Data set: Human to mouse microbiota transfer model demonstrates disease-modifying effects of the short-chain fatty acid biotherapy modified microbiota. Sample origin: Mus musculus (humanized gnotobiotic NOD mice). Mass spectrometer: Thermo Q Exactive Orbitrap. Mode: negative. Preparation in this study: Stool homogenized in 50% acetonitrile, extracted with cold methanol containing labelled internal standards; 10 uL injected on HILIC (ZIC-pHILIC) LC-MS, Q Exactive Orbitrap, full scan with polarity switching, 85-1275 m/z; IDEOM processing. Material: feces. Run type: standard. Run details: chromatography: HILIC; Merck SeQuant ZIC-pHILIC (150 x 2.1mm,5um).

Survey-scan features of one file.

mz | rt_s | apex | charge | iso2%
871.6857 | 828 | 3.0e4 | - | -
405.8461 | 829 | 1.1e5 | - | -
185.0221 | 829 | 7.6e4 | - | -
556.8027 | 831 | 5.6e4 | - | -
585.7881 | 831 | 3.1e4 | - | -
417.9749 | 831 | 3.1e4 | - | -
352.8936 | 832 | 8.5e4 | - | -
623.7662 | 832 | 4.4e4 | - | -
381.8659 | 832 | 3.5e4 | - | -
715.4702 | 833 | 4.6e4 | - | -
362.3671 | 833 | 3.1e4 | - | -
131.0349 | 834 | 7.9e4 | - | -
532.8045 | 834 | 3.3e4 | - | -
198.9544 | 834 | 3.0e4 | - | -
676.7501 | 835 | 4.2e4 | - | -
1014.6673 | 835 | 2.9e4 | - | -
186.0383 | 835 | 2.9e4 | - | -
940.6431 | 836 | 3.2e4 | - | -
144.9709 | 837 | 4.2e4 | - | -
693.7654 | 837 | 3.8e4 | - | -
574.7924 | 837 | 3.2e4 | - | -
251.4212 | 837 | 2.9e4 | - | -
687.7480 | 838 | 3.6e4 | - | -
345.8792 | 839 | 3.5e4 | - | -
267.9085 | 839 | 3.4e4 | - | -
337.3899 | 839 | 2.9e4 | - | -
448.3347 | 840 | 3.1e4 | - | -
165.0405 | 843 | 6.7e4 | - | -
100.9767 | 843 | 4.3e4 | - | -
112.9854 | 843 | 8.8e4 | - | -
239.9297 | 843 | 6.9e4 | - | -
440.3456 | 843 | 2.9e4 | - | -
133.0183 | 845 | 2.9e4 | - | -
181.0717 | 846 | 3.9e4 | - | -
698.7397 | 846 | 3.7e4 | - | -
113.0244 | 847 | 6.6e4 | - | -
100.9783 | 847 | 4.9e4 | - | -
118.9662 | 847 | 3.2e4 | - | -
682.7662 | 847 | 3.0e4 | - | -
201.0387 | 848 | 3.8e4 | - | -
101.0243 | 849 | 7.0e4 | - | -
301.8939 | 850 | 2.9e4 | - | -
119.0349 | 851 | 7.2e4 | - | -
242.0518 | 852 | 8.0e4 | - | -
651.7722 | 852 | 4.1e4 | - | -
141.0169 | 852 | 2.8e4 | - | -
662.7555 | 853 | 3.9e4 | - | -
194.9299 | 853 | 3.7e4 | - | -
215.0327 | 854 | 1.4e5 | - | -
161.0455 | 854 | 7.1e4 | - | -
587.7977 | 854 | 3.3e4 | - | -
634.7633 | 855 | 3.9e4 | - | -
752.7314 | 856 | 3.5e4 | - | -
676.7481 | 856 | 3.4e4 | - | -
217.0297 | 858 | 4.6e4 | - | -
646.7739 | 859 | 3.8e4 | - | -
251.4212 | 860 | 3.7e4 | - | -
473.3098 | 860 | 3.0e4 | - | -
597.3854 | 861 | 3.0e4 | - | -
280.9050 | 862 | 6.3e4 | - | -
381.8651 | 863 | 3.9e4 | - | -
415.8458 | 863 | 3.1e4 | - | -
91.0400 | 864 | 3.2e4 | - | -
651.7726 | 864 | 3.1e4 | - | -
195.0276 | 865 | 4.9e4 | - | -
137.0243 | 865 | 6.0e4 | - | -
100.9733 | 865 | 5.0e4 | - | -
267.9085 | 866 | 3.6e4 | - | -
312.3931 | 866 | 3.2e4 | - | -
667.7463 | 866 | 3.1e4 | - | -
556.8049 | 867 | 4.1e4 | - | -
701.7455 | 867 | 3.5e4 | - | -
103.9989 | 869 | 1.3e5 | - | -
354.8755 | 869 | 3.0e4 | - | -
495.8356 | 870 | 3.6e4 | - | -
386.8645 | 871 | 1.0e5 | - | -
261.1373 | 871 | 5.9e4 | - | -
732.7350 | 871 | 3.2e4 | - | -
698.7393 | 872 | 4.9e4 | - | -
818.7042 | 872 | 4.1e4 | - | -
100.9782 | 872 | 3.7e4 | - | -
646.7678 | 872 | 3.6e4 | - | -
312.3932 | 872 | 3.2e4 | - | -
561.7833 | 873 | 4.6e4 | - | -
740.7251 | 873 | 3.8e4 | - | -
392.8537 | 873 | 3.4e4 | - | -
486.8105 | 874 | 5.9e4 | - | -
840.6919 | 874 | 3.7e4 | - | -
690.7553 | 875 | 4.2e4 | - | -
559.7862 | 875 | 3.6e4 | - | -
210.9316 | 875 | 2.9e4 | - | -
556.7807 | 876 | 4.4e4 | - | -
280.8737 | 876 | 3.3e4 | - | -
940.6385 | 876 | 2.9e4 | - | -
489.8188 | 877 | 6.8e4 | - | -
762.7142 | 877 | 4.0e4 | - | -
729.7290 | 877 | 3.7e4 | - | -
362.3664 | 877 | 3.2e4 | - | -
534.7906 | 878 | 3.8e4 | - | -
714.4750 | 878 | 3.8e4 | - | -
100.9971 | 878 | 3.6e4 | - | -
418.3561 | 878 | 3.2e4 | - | -
782.7088 | 878 | 2.9e4 | - | -
509.8126 | 879 | 6.3e4 | - | -
726.7236 | 879 | 3.2e4 | - | -
481.8338 | 879 | 3.2e4 | - | -
656.7510 | 880 | 5.5e4 | - | -
468.8270 | 880 | 4.9e4 | - | -
709.7330 | 880 | 4.3e4 | - | -
589.7675 | 880 | 4.2e4 | - | -
604.7721 | 880 | 3.0e4 | - | -
668.7625 | 881 | 3.8e4 | - | -
858.6926 | 881 | 3.7e4 | - | -
609.7842 | 881 | 3.7e4 | - | -
501.3146 | 881 | 3.1e4 | - | -
260.8797 | 881 | 3.0e4 | - | -
383.8539 | 882 | 8.2e4 | - | -
706.7261 | 882 | 5.7e4 | - | -
415.3479 | 882 | 4.6e4 | - | -
759.7095 | 882 | 3.3e4 | - | -
542.8014 | 883 | 6.5e4 | - | -
570.7845 | 883 | 6.1e4 | - | -
539.7934 | 883 | 5.3e4 | - | -
653.7441 | 883 | 3.6e4 | - | -
395.3520 | 883 | 3.5e4 | - | -
768.7114 | 883 | 3.3e4 | - | -
600.7619 | 884 | 7.6e4 | - | -
645.7567 | 884 | 4.0e4 | - | -
734.7278 | 884 | 3.4e4 | - | -
575.7634 | 884 | 3.0e4 | - | -
717.7198 | 884 | 2.9e4 | - | -
333.8808 | 885 | 1.3e5 | - | -
611.7572 | 885 | 4.9e4 | - | -
679.7604 | 885 | 4.2e4 | - | -
248.9275 | 885 | 3.5e4 | - | -
351.8688 | 885 | 2.8e4 | - | -
773.6997 | 885 | 2.8e4 | - | -
695.7303 | 886 | 4.0e4 | - | -
370.8653 | 886 | 6.1e4 | - | -
790.7031 | 886 | 3.2e4 | - | -
676.7454 | 886 | 2.9e4 | - | -
300.8941 | 887 | 1.3e5 | - | -
206.9388 | 888 | 3.7e4 | - | -
701.7498 | 888 | 2.9e4 | - | -
464.8204 | 889 | 1.0e5 | - | -
622.7534 | 889 | 8.2e4 | - | -
444.8255 | 889 | 5.5e4 | - | -
664.7397 | 889 | 4.3e4 | - | -
88.0403 | 890 | 6.8e4 | - | -
412.8484 | 890 | 4.4e4 | - | -
620.7591 | 890 | 4.1e4 | - | -
631.7549 | 890 | 3.6e4 | - | -
762.7062 | 890 | 2.9e4 | - | -
353.8763 | 891 | 1.3e5 | - | -
497.8060 | 891 | 9.5e4 | - | -
662.7443 | 891 | 3.5e4 | - | -
756.7000 | 891 | 3.5e4 | - | -
363.8598 | 891 | 3.4e4 | - | -
100.9743 | 891 | 3.2e4 | - | -
372.8591 | 892 | 1.1e5 | - | -
528.7993 | 892 | 7.4e4 | - | -
415.8463 | 892 | 3.3e4 | - | -
574.7916 | 892 | 3.0e4 | - | -
475.8153 | 893 | 7.3e4 | - | -
436.8396 | 893 | 6.6e4 | - | -
100.9925 | 893 | 4.4e4 | - | -
687.7445 | 893 | 4.1e4 | - | -
377.8390 | 893 | 3.7e4 | - | -
248.4129 | 893 | 3.6e4 | - | -
398.3601 | 893 | 2.9e4 | - | -
581.7799 | 894 | 6.1e4 | - | -
603.7705 | 894 | 6.0e4 | - | -
395.8532 | 894 | 5.3e4 | - | -
423.8493 | 894 | 4.1e4 | - | -
463.8067 | 894 | 3.9e4 | - | -
642.7503 | 894 | 3.9e4 | - | -
544.7710 | 894 | 3.1e4 | - | -
404.8498 | 894 | 2.9e4 | - | -
453.8281 | 895 | 7.8e4 | - | -
718.7533 | 895 | 3.2e4 | - | -
100.9773 | 895 | 3.1e4 | - | -
110.9852 | 896 | 5.4e4 | - | -
317.8833 | 896 | 3.6e4 | - | -
734.7282 | 896 | 2.9e4 | - | -
550.7888 | 897 | 7.4e4 | - | -
578.7721 | 897 | 5.1e4 | - | -
824.7178 | 897 | 4.4e4 | - | -
334.3815 | 897 | 4.2e4 | - | -
354.3773 | 897 | 3.6e4 | - | -
534.7909 | 897 | 3.6e4 | - | -
378.8528 | 897 | 3.5e4 | - | -
302.8658 | 897 | 2.9e4 | - | -
299.8821 | 898 | 1.1e5 | - | -
158.9761 | 898 | 5.8e4 | - | -
840.6828 | 898 | 2.9e4 | - | -
403.8502 | 899 | 7.7e4 | - | -
312.9012 | 899 | 6.0e4 | - | -
465.8183 | 899 | 3.5e4 | - | -
301.8936 | 901 | 3.3e4 | - | -
351.8683 | 901 | 3.0e4 | - | -
194.9057 | 901 | 3.0e4 | - | -
818.7003 | 902 | 3.1e4 | - | -
142.0508 | 902 | 3.0e4 | - | -
679.7588 | 902 | 2.9e4 | - | -
684.7384 | 903 | 5.5e4 | - | -
508.8021 | 904 | 6.6e4 | - | -
131.0449 | 904 | 5.6e4 | - | -
614.7644 | 904 | 4.1e4 | - | -
729.7275 | 904 | 3.6e4 | - | -
395.3516 | 904 | 3.5e4 | - | -
113.0244 | 905 | 9.7e4 | - | -
342.3697 | 905 | 4.7e4 | - | -
100.9739 | 905 | 3.3e4 | - | -
646.7692 | 905 | 3.3e4 | - | -
402.8375 | 906 | 1.1e5 | - | -
272.8882 | 906 | 3.5e4 | - | -
309.8805 | 906 | 3.2e4 | - | -
668.7641 | 906 | 2.9e4 | - | -
153.0169 | 907 | 6.0e4 | - | -
179.0561 | 907 | 5.1e4 | - | -
517.8019 | 908 | 7.8e4 | - | -
533.2525 | 908 | 7.4e4 | - | -
131.0195 | 908 | 4.7e4 | - | -
131.0484 | 908 | 3.2e4 | - | -
320.8959 | 908 | 3.1e4 | - | -
662.7569 | 908 | 3.0e4 | - | -
411.8388 | 909 | 1.2e5 | - | -
142.9172 | 909 | 1.0e5 | - | -
435.8439 | 909 | 3.4e4 | - | -
584.7925 | 910 | 4.0e4 | - | -
100.9786 | 910 | 3.8e4 | - | -
523.8206 | 910 | 3.4e4 | - | -
229.9351 | 910 | 2.9e4 | - | -
531.2548 | 911 | 6.5e4 | 1 | -
363.0908 | 911 | 3.5e4 | - | -
289.9034 | 912 | 5.6e4 | - | -
413.8329 | 912 | 5.0e4 | - | -
132.0303 | 912 | 3.2e4 | - | -
506.8005 | 914 | 4.1e4 | - | -
354.3769 | 914 | 3.6e4 | - | -
140.9193 | 915 | 1.1e5 | - | -
478.8278 | 915 | 6.6e4 | - | -
695.7313 | 915 | 3.6e4 | - | -
466.8163 | 917 | 3.3e4 | - | -
698.7398 | 918 | 3.0e4 | - | -
100.9942 | 919 | 3.8e4 | - | -
502.7840 | 919 | 2.9e4 | - | -
678.7291 | 920 | 3.1e4 | - | -
206.9386 | 921 | 3.1e4 | - | -
423.8308 | 921 | 3.0e4 | - | -
728.7165 | 921 | 2.9e4 | - | -
512.8233 | 922 | 4.0e4 | - | -
309.3843 | 922 | 3.6e4 | - | -
465.8179 | 922 | 3.2e4 | - | -
515.7916 | 922 | 3.2e4 | - | -
522.8066 | 923 | 4.6e4 | - | -
628.7677 | 923 | 3.2e4 | - | -
404.8485 | 924 | 3.1e4 | - | -
272.8889 | 925 | 3.0e4 | - | -
634.7613 | 925 | 3.0e4 | - | -
100.0403 | 927 | 7.0e4 | - | -
160.0615 | 927 | 4.9e4 | - | -
592.7750 | 927 | 4.8e4 | - | -
214.0488 | 927 | 4.2e4 | - | -
119.0349 | 927 | 3.0e4 | - | -
98.0246 | 928 | 6.9e4 | - | -
359.3582 | 928 | 2.9e4 | - | -
628.7581 | 929 | 3.2e4 | - | -
100.9972 | 930 | 3.1e4 | - | -
292.3971 | 930 | 3.1e4 | - | -
292.9114 | 931 | 2.9e4 | - | -
301.8931 | 933 | 3.9e4 | - | -
422.8342 | 934 | 8.8e4 | - | -
473.8061 | 934 | 3.2e4 | - | -
400.8426 | 936 | 3.5e4 | - | -
692.7254 | 936 | 2.9e4 | - | -
289.3881 | 937 | 4.3e4 | - | -
534.7917 | 938 | 3.3e4 | - | -
433.8283 | 939 | 6.3e4 | - | -
514.7945 | 939 | 5.9e4 | - | -
288.0747 | 939 | 4.6e4 | - | -
195.0299 | 939 | 3.7e4 | - | -
301.3952 | 939 | 3.0e4 | - | -
367.8816 | 940 | 3.7e4 | - | -
684.7367 | 940 | 3.4e4 | - | -
664.7395 | 940 | 3.3e4 | - | -
100.9923 | 941 | 2.9e4 | - | -
662.7469 | 942 | 3.0e4 | - | -
628.7650 | 943 | 3.6e4 | - | -
370.8478 | 943 | 3.3e4 | - | -
455.8200 | 944 | 8.4e4 | - | -
653.7431 | 945 | 3.1e4 | - | -
363.8594 | 946 | 2.9e4 | - | -
309.3840 | 947 | 3.1e4 | - | -
473.3098 | 947 | 3.0e4 | - | -
287.0806 | 948 | 6.6e4 | - | -
326.8514 | 948 | 4.1e4 | - | -
463.8070 | 948 | 4.0e4 | - | -
450.8415 | 948 | 2.9e4 | - | -
309.8804 | 949 | 3.1e4 | - | -
415.8448 | 949 | 2.9e4 | - | -
547.7807 | 950 | 6.9e4 | - | -
492.8281 | 951 | 3.2e4 | - | -
597.7537 | 951 | 2.8e4 | - | -
360.8512 | 952 | 5.1e4 | - | -
465.8178 | 952 | 3.0e4 | - | -
374.8313 | 952 | 2.9e4 | - | -
392.0426 | 952 | 2.9e4 | - | -
272.8886 | 953 | 3.8e4 | - | -
104.0353 | 953 | 3.6e4 | - | -
534.7904 | 953 | 3.6e4 | - | -
100.9924 | 953 | 3.3e4 | - | -
558.7749 | 954 | 4.9e4 | - | -
407.8164 | 954 | 3.7e4 | - | -
359.8536 | 954 | 3.4e4 | - | -
506.8000 | 954 | 2.9e4 | - | -
661.7294 | 955 | 3.3e4 | - | -
340.8725 | 956 | 3.7e4 | - | -
206.9113 | 956 | 3.2e4 | - | -
416.8170 | 956 | 3.1e4 | - | -
692.7219 | 956 | 2.9e4 | - | -
695.7315 | 957 | 3.3e4 | - | -
631.7541 | 957 | 3.3e4 | - | -
228.2049 | 957 | 2.9e4 | - | -
140.0717 | 957 | 2.9e4 | - | -
95.9855 | 958 | 8.8e4 | - | -
142.0509 | 958 | 3.4e4 | - | -
516.7889 | 959 | 1.1e5 | - | -
175.0247 | 959 | 7.3e4 | - | -
490.3053 | 959 | 7.2e4 | - | -
319.8775 | 959 | 5.3e4 | - | -
308.0606 | 959 | 5.2e4 | - | -
469.7996 | 959 | 4.4e4 | - | -
427.8130 | 959 | 3.3e4 | - | -
460.7984 | 959 | 2.9e4 | - | -
370.0605 | 960 | 3.7e4 | - | -
167.9832 | 960 | 2.8e4 | - | -
706.7253 | 961 | 3.4e4 | - | -
653.7415 | 962 | 2.9e4 | - | -
664.7409 | 963 | 3.5e4 | - | -
480.7945 | 963 | 3.3e4 | - | -
662.7432 | 964 | 2.9e4 | - | -
432.8158 | 965 | 4.6e4 | - | -
642.7477 | 965 | 4.2e4 | - | -
656.7460 | 966 | 3.2e4 | - | -
513.7803 | 967 | 3.3e4 | - | -
139.9755 | 969 | 1.2e5 | - | -
535.2894 | 969 | 5.4e4 | 1 | -
100.9735 | 970 | 4.4e4 | - | -
203.0286 | 970 | 4.0e4 | - | -
94.9704 | 970 | 3.1e4 | - | -
713.4738 | 971 | 9.5e4 | - | -
423.3800 | 972 | 3.0e4 | - | -
638.7278 | 973 | 3.5e4 | - | -
451.9087 | 973 | 3.0e4 | - | -
202.0334 | 974 | 5.1e4 | - | -
158.0434 | 974 | 4.8e4 | - | -
174.0084 | 974 | 3.0e4 | - | -
608.7470 | 975 | 3.6e4 | - | -
124.0015 | 975 | 3.0e4 | - | -
100.9783 | 976 | 3.6e4 | - | -
94.9739 | 976 | 3.3e4 | - | -
406.8585 | 978 | 4.5e4 | - | -
141.9663 | 978 | 3.3e4 | - | -
572.7559 | 978 | 3.3e4 | - | -
706.7251 | 978 | 3.8e4 | - | -
566.7600 | 978 | 3.0e4 | - | -
369.8518 | 979 | 1.2e5 | - | -
181.0142 | 979 | 8.7e4 | - | -
174.9543 | 979 | 7.4e4 | - | -
94.9701 | 979 | 4.1e4 | - | -
100.9734 | 979 | 4.0e4 | - | -
594.7450 | 979 | 3.7e4 | - | -
205.1598 | 979 | 3.0e4 | - | -
296.8836 | 980 | 5.6e4 | - | -
537.2873 | 980 | 3.3e4 | - | -
407.8173 | 980 | 3.2e4 | - | -
309.8802 | 980 | 3.0e4 | - | -
372.8610 | 981 | 3.9e4 | - | -
220.8872 | 981 | 3.6e4 | - | -
223.9183 | 981 | 3.3e4 | - | -
94.9919 | 981 | 3.0e4 | - | -
478.8318 | 982 | 3.6e4 | - | -
140.0717 | 982 | 2.9e4 | - | -
200.9420 | 983 | 9.7e4 | - | -
525.7897 | 983 | 5.0e4 | - | -
432.8158 | 983 | 4.1e4 | - | -
438.8076 | 983 | 2.8e4 | - | -
278.8813 | 984 | 9.2e4 | - | -
468.8249 | 984 | 4.1e4 | - | -
282.8704 | 984 | 3.2e4 | - | -
426.7983 | 985 | 4.1e4 | - | -
513.7802 | 985 | 3.2e4 | - | -
450.8153 | 986 | 1.4e5 | - | -
236.4060 | 987 | 3.1e4 | - | -
138.9415 | 988 | 9.9e4 | - | -
182.9313 | 989 | 1.0e5 | - | -
145.0142 | 989 | 5.4e4 | - | -
566.7605 | 989 | 3.2e4 | - | -
429.8256 | 993 | 2.9e4 | - | -
